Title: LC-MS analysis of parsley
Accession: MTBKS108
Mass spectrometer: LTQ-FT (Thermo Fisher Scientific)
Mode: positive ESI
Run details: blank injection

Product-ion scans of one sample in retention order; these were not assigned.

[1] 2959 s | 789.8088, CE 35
593.2896 <0.187> 604.7592 <0.199> 611.7925 <0.120> 661.0395 <0.072> 692.6164 <0.168> 707.8069 <0.290> 717.9657 <0.390> 725.4610 <0.327> 740.5145 <0.141> 753.6575 <0.344>
765.8945 <0.160> 770.7607 <1.000> 771.6936 <0.215> 772.8369 <0.101>

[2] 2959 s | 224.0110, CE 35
153.0902 <0.108> 177.2076 <0.025> 182.9435 <1.000> 189.0489 <0.020> 200.8939 <0.076> 205.0778 <0.060> 206.1962 <0.074> 207.1080 <0.228> 208.1050 <0.093> 209.0135 <0.023>

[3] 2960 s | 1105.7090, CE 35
1060.7927 <1.000>

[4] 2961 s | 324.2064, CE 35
212.1619 <0.031> 268.1607 <1.000>

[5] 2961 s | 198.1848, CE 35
69.0177 <0.386> 71.0517 <0.189> 78.9147 <0.245> 81.0033 <0.522> 82.9345 <0.981> 86.0358 <0.235> 93.0491 <0.390> 94.9939 <0.542> 97.0339 <1.000> 100.0564 <0.296>
107.0661 <0.578> 111.0022 <0.490> 114.1041 <0.303> 121.0517 <0.501> 128.1156 <0.312> 157.0409 <0.435> 163.1981 <0.194> 180.1285 <0.203>

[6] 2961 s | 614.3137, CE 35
273.2399 <0.423> 347.2914 <0.359> 526.5181 <0.497> 553.2636 <0.356> 555.8842 <0.277> 561.3871 <0.337> 567.0327 <0.428> 568.0074 <0.560> 576.8342 <0.239> 581.5544 <0.704>
583.5513 <0.234> 584.7422 <0.250> 589.8398 <0.276> 590.6542 <0.357> 592.2226 <0.492> 595.7886 <0.760> 596.5336 <1.000> 598.9385 <0.385>

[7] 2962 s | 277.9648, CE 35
121.0477 <0.021> 133.1456 <0.021> 149.1077 <0.030> 163.0546 <0.037> 182.2105 <0.023> 185.2349 <0.030> 189.0087 <0.036> 198.1345 <0.032> 217.0902 <0.046> 231.2213 <0.182>
235.2411 <0.785> 236.7712 <1.000> 241.8252 <0.024> 259.2619 <0.180> 260.1850 <0.348>

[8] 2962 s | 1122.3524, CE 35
349.2355 <0.039> 555.2106 <0.028> 654.0615 <0.052> 667.2168 <0.025> 745.9745 <0.036> 778.3405 <0.138> 779.2172 <0.150> 790.2654 <0.084> 858.5148 <0.024> 878.1028 <0.216>
890.3240 <0.128> 891.2355 <0.081> 970.2949 <0.024> 990.0863 <1.000> 991.2026 <0.194> 1112.1201 <0.040>

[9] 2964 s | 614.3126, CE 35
240.2696 <0.229> 301.3138 <0.169> 371.3885 <0.111> 381.1473 <0.116> 445.8536 <0.172> 505.9936 <0.128> 507.6022 <0.158> 514.9973 <0.155> 518.3309 <0.219> 523.8007 <0.287>
526.4581 <0.214> 572.7055 <0.253> 577.6542 <0.402> 578.3117 <0.117> 586.6852 <0.445> 593.7717 <0.494> 596.1273 <1.000> 598.3908 <0.289>

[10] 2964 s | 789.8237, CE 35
287.3286 <0.826> 658.9080 <0.278> 674.6213 <0.208> 689.5844 <0.319> 709.1463 <0.275> 718.9125 <0.244> 751.5319 <0.183> 772.0037 <1.000> 772.8845 <0.244> 773.7029 <0.863>
786.9632 <0.361>

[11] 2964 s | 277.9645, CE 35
120.9159 <0.056> 134.1401 <0.046> 172.0805 <0.044> 178.9059 <0.044> 202.8554 <0.065> 220.9936 <0.038> 231.0968 <0.229> 232.1060 <0.065> 233.1369 <0.102> 233.9865 <0.094>
235.1431 <0.897> 236.0683 <0.376> 236.9255 <1.000> 238.7311 <0.074> 250.0891 <0.063> 254.9606 <0.067> 256.8954 <0.080> 269.2639 <0.109>

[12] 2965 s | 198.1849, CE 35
67.0410 <0.185> 68.9715 <0.456> 78.9957 <0.251> 81.0093 <0.530> 82.9402 <0.936> 86.0002 <0.172> 93.0758 <0.464> 95.1002 <0.450> 96.9798 <1.000> 100.1010 <0.350>
107.0562 <0.601> 111.0682 <0.360> 113.9771 <0.383> 121.1133 <0.624> 128.0785 <0.263> 157.0356 <0.586> 163.1129 <0.191> 180.1465 <0.387>
